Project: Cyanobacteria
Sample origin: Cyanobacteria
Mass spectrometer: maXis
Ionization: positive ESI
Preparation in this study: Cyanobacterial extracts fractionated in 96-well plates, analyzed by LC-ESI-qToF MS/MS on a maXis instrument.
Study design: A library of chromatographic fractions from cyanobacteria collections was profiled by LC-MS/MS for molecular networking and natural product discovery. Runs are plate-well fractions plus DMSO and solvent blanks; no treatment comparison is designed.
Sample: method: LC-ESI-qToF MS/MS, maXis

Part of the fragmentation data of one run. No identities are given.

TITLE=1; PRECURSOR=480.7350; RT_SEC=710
ProductMz    abundance %
=========================
133.0859     51
144.1346     57
210.0437     51
294.9452     57
349.9474     51
356.2644     52
411.0278     47
437.3483     53
441.2890     100
478.3867     46

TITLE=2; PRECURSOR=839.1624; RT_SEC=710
ProductMz    abundance %
=========================
146.1171     8
158.9639     16
226.9509     100
245.0753     8
291.1949     7
351.2366     8
360.2213     7
362.9233     14
430.9124     13
472.9207     10
498.9014     19
566.8857     37
585.4606     7
634.8780     21
702.8637     40
770.8577     15
835.5840     10
837.5656     8

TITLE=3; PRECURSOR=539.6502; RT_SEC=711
ProductMz    abundance %
=========================
132.9872     9
146.8854     6
191.1767     5
226.9476     12
235.9779     5
265.9680     5
284.1717     17
285.1851     8
285.3363     6
319.1532     5
336.9232     6
355.2600     100
356.2648     36
482.3751     9
483.3651     6
536.5828     11
537.3658     5
537.5778     11

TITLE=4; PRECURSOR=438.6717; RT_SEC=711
ProductMz    abundance %
=========================
157.1068     58
202.0830     48
238.9523     36
243.2626     33
284.0604     34
305.1683     50
319.2633     35
365.2086     41
366.1256     44
368.1425     34
368.7728     41
371.1624     100
372.0012     48
372.1706     50
383.6548     36
384.4270     40
436.1714     33
437.1236     33

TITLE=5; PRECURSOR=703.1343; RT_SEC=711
ProductMz    abundance %
=========================
126.8949     14
158.9643     55
226.9500     100
237.1074     13
362.9253     35
363.9319     10
430.9134     51
431.9162     20
498.9008     21
566.8921     25
634.8738     19
669.4691     12
698.9868     22
699.6017     12
699.9896     19
700.6105     12
701.3959     12
701.4568     13

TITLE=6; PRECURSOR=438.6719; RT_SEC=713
ProductMz    abundance %
=========================
100.0752     43
198.2430     40
226.9566     46
265.1845     46
371.1595     100
372.1702     42
395.4131     37
406.2131     48
436.2089     32
436.3503     40

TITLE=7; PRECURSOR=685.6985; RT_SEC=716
ProductMz    abundance %
=========================
215.1508     18
226.9521     32
272.2014     16
281.9324     18
288.2218     19
296.3353     19
308.2955     17
317.2162     18
321.2266     18
362.9332     18
377.2328     19
417.0014     21
446.3533     53
474.3715     17
597.3185     17
603.4492     18
605.4072     16
683.4338     100

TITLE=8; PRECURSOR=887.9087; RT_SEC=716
ProductMz    abundance %
=========================
158.9636     25
226.9501     32
330.1431     21
516.2430     21
531.2413     54
536.2423     27
549.2491     34
551.2579     21
559.2392     27
591.2627     93
592.2646     47
608.2689     42
609.2723     100
783.5414     31
856.8130     23
884.6193     23
885.6435     22
885.6675     39

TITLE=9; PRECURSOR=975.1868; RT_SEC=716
ProductMz    abundance %
=========================
131.0990     11
146.1152     19
158.9644     10
226.9502     100
294.9370     15
362.9260     41
377.2637     11
430.9195     13
529.1883     11
566.8831     20
634.8816     16
702.8720     31
703.8748     10
770.8576     10
835.4547     13
838.8420     30
940.7812     10
972.7047     12

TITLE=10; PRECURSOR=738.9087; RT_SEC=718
ProductMz    abundance %
=========================
144.1012     47
158.9674     77
181.1562     27
203.1821     25
226.9490     76
236.1474     45
265.9574     58
430.9131     59
449.3521     25
474.3786     59
475.3759     39
482.3857     32
483.3991     36
495.5666     32
500.3932     100
500.4781     26
735.4637     29
736.5989     45

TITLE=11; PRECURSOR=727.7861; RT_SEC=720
ProductMz    abundance %
=========================
207.1295     12
216.9251     10
226.9518     7
323.2004     7
325.2431     7
338.2430     7
340.2368     8
352.9019     7
362.9317     9
455.4468     7
472.9115     7
563.4561     7
685.4355     100
686.4415     64
687.4380     11
699.0019     7
724.6147     9
725.6105     7

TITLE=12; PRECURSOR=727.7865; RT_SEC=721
ProductMz    abundance %
=========================
146.1290     10
158.9707     9
213.0709     12
226.9509     13
328.9568     8
352.8940     8
355.2571     13
424.2475     9
587.4022     8
658.4177     8
663.4905     8
683.5394     11
685.4326     100
686.4399     59
687.4406     11
701.1631     8
716.5002     9
725.6138     11

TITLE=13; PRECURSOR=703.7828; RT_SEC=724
ProductMz    abundance %
=========================
158.9628     35
226.9490     100
294.9386     19
308.2656     12
362.9251     32
430.9126     77
431.9135     24
480.2568     11
498.8915     16
551.3318     14
566.8935     26
591.3887     20
592.3898     12
619.4841     12
634.8775     12
701.5470     18
701.5961     14
703.7882     16

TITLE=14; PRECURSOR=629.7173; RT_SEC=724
ProductMz    abundance %
=========================
158.9626     62
226.9466     54
250.1503     44
294.9360     44
296.3300     41
300.1789     43
303.2309     56
313.3101     62
319.2162     47
335.2040     44
337.1669     52
362.9252     100
372.2726     51
430.9101     87
521.5881     45
594.3954     45
610.5865     41
626.6234     55

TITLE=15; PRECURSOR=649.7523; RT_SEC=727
ProductMz    abundance %
=========================
158.9649     37
211.0544     50
226.9524     45
235.1323     58
247.1305     23
337.1965     50
407.2766     100
408.2798     45
421.2907     27
430.9202     26
505.3802     26
506.3997     24
507.3896     24
523.3958     24
535.3930     38
631.4851     31
647.4366     54
647.4825     72

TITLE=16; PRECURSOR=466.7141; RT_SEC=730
ProductMz    abundance %
=========================
95.0209      41
108.8723     40
226.9605     46
228.9460     36
242.2834     56
243.9402     41
270.3124     27
300.2081     41
301.1881     44
336.9313     39
382.9507     38
383.1766     45
399.2457     35
464.2805     46
464.3577     40
464.5161     100

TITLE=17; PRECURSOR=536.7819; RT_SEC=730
ProductMz    abundance %
=========================
158.9623     42
185.0123     38
197.9774     42
221.9221     37
226.9451     37
241.1017     37
254.2884     40
265.9590     56
284.1785     36
284.2946     100
285.3046     45
336.9203     38
355.2542     40
400.9174     38
438.5029     43
494.5247     70
533.4050     38
534.5589     37

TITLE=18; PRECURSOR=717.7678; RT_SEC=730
ProductMz    abundance %
=========================
158.9688     13
173.1480     12
319.2215     16
323.1823     11
335.2578     17
341.1976     24
362.9292     16
375.2561     20
377.2263     17
407.2783     22
449.3218     12
547.4001     35
649.5007     100
650.5047     37
671.4790     31
682.5255     13
715.5041     18
715.6284     13

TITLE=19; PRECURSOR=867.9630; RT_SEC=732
ProductMz    abundance %
=========================
166.0937     21
172.8520     21
200.9589     24
209.0558     21
226.9503     71
233.0739     25
291.1932     21
362.9190     33
430.9225     40
475.4602     25
487.3091     22
504.2516     21
566.8930     26
597.4170     49
598.4158     33
611.2872     22
823.4232     22
865.6233     100

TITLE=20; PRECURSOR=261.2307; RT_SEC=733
ProductMz    abundance %
=========================
141.9593     76
169.1481     71
178.9965     78
189.0334     55
189.0715     80
196.1978     92
259.0995     100
259.2003     78

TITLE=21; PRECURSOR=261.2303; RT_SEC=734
ProductMz    abundance %
=========================
91.0285      65
179.0930     55
244.2699     51
259.2513     100
259.2759     52

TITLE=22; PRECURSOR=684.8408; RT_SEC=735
ProductMz    abundance %
=========================
144.1879     31
149.1512     34
209.2160     40
220.2435     33
227.0863     44
236.2893     63
289.2805     43
312.1230     30
365.8394     31
474.6652     64
479.4173     32
496.5698     36
526.6962     40
609.2349     33
617.8592     35
661.8527     32
681.9330     53
684.8475     100

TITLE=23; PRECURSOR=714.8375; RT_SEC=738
ProductMz    abundance %
=========================
136.1203     14
139.1195     16
159.0581     14
177.2270     15
211.1861     13
222.0700     8
223.2652     11
242.8039     8
311.1077     8
337.3966     10
474.6614     14
547.7181     11
649.8925     100
650.8982     37
671.8884     20
682.9554     31
683.9608     19
713.0408     27

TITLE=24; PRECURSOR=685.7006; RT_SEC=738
ProductMz    abundance %
=========================
159.0587     39
227.0873     55
236.2894     100
270.1483     43
419.1807     39
440.5315     47
474.6612     72
483.6809     40
499.1980     52
502.8217     45
617.1761     39
665.8621     45
682.3131     46
683.8473     95

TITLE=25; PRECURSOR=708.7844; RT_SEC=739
ProductMz    abundance %
=========================
236.2883     8
307.2977     6
439.4677     40
440.4757     21
474.6699     11
495.5643     100
496.5698     35
497.5685     12
551.6600     60
552.6661     21
607.7576     18
608.7625     11
663.4211     9
663.8536     73
664.8610     33
665.8585     7
705.2346     6
705.9203     6

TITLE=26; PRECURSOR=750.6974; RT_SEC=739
ProductMz    abundance %
=========================
198.0906     6
227.0887     7
339.3776     6
384.4323     7
494.8543     8
551.6629     10
685.8537     13
686.8487     16
687.8593     7
693.7662     8
694.7789     8
695.7791     7
709.8061     100
710.8116     33
711.8139     58
712.8107     14
713.8127     7
748.3306     8

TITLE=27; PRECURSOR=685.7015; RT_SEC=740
ProductMz    abundance %
=========================
684.9915     1
685.8521     100

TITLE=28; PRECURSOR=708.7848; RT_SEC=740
ProductMz    abundance %
=========================
383.3716     8
439.4673     21
440.4687     9
441.4783     4
474.6670     5
495.5650     100
496.5683     48
497.5705     5
551.6605     64
552.6641     21
553.6651     7
554.6714     4
607.7548     26
608.7595     11
609.7667     5
663.8536     79
664.8572     35
665.8609     14

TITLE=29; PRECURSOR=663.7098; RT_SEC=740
ProductMz    abundance %
=========================
159.0612     15
227.0872     11
327.3449     10
363.1426     22
383.3737     21
384.3698     14
431.1686     21
439.4676     40
440.4724     20
495.5654     100
496.5677     16
532.2937     9
540.6753     10
551.6623     23
552.6638     12
607.7568     28
608.7722     14
661.8749     12

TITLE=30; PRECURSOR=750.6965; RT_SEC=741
ProductMz    abundance %
=========================
227.0483     4
227.0902     6
246.1184     4
479.5484     4
489.4677     5
611.7879     5
685.8492     68
686.8526     24
687.8509     8
693.7606     5
694.7682     8
695.7757     5
709.8090     100
710.8138     64
711.8090     62
712.8135     25
747.2920     8
748.2980     10
